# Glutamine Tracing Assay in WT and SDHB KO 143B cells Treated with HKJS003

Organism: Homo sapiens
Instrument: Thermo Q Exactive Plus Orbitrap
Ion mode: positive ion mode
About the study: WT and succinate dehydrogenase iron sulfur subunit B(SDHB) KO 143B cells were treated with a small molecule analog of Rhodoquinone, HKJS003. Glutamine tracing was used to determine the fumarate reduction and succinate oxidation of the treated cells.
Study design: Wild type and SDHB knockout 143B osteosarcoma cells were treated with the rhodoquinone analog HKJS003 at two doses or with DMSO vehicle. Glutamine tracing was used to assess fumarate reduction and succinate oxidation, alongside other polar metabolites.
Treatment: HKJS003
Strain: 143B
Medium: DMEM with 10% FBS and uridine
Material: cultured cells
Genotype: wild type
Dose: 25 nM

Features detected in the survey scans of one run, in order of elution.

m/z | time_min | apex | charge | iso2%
205.086 | 12.06 | 4.4e4 | - | -
97.040 | 12.06 | 3.6e4 | - | -
196.118 | 12.06 | 3.2e4 | - | -
182.154 | 12.06 | 3.1e4 | - | -
186.124 | 12.06 | 3.1e4 | - | -
89.073 | 12.06 | 2.8e4 | - | -
222.921 | 12.08 | 3.8e4 | - | -
204.008 | 12.08 | 3.8e4 | - | -
186.912 | 12.11 | 3.8e4 | - | -
228.171 | 12.11 | 3.7e4 | - | -
153.033 | 12.11 | 3.2e4 | - | -
158.081 | 12.11 | 3.1e4 | - | -
125.096 | 12.11 | 2.9e4 | - | -
117.960 | 12.11 | 2.6e4 | - | -
186.944 | 12.13 | 7.2e4 | - | -
130.155 | 12.13 | 5.8e4 | - | -
262.907 | 12.13 | 5.3e4 | - | -
177.102 | 12.13 | 4.3e4 | - | -
325.161 | 12.13 | 4.1e4 | - | -
181.031 | 12.13 | 3.7e4 | - | -
221.017 | 12.13 | 3.5e4 | - | -
115.070 | 12.13 | 2.9e4 | - | -
164.930 | 12.16 | 2.0e5 | - | -
200.013 | 12.16 | 4.2e4 | - | -
137.984 | 12.16 | 4.1e4 | - | -
118.091 | 12.16 | 4.0e4 | - | -
74.090 | 12.16 | 3.9e4 | - | -
102.055 | 12.16 | 3.8e4 | - | -
242.999 | 12.16 | 3.6e4 | - | -
117.067 | 12.16 | 3.3e4 | - | -
212.212 | 12.16 | 3.0e4 | - | -
223.955 | 12.18 | 6.4e4 | - | -
236.957 | 12.18 | 5.4e4 | - | -
150.078 | 12.18 | 3.3e4 | - | -
133.080 | 12.18 | 2.9e4 | - | -
151.035 | 12.20 | 2.3e5 | 1 | -
487.214 | 12.20 | 7.5e4 | - | -
183.138 | 12.20 | 3.9e4 | - | -
169.122 | 12.20 | 3.5e4 | - | -
222.149 | 12.20 | 3.3e4 | - | -
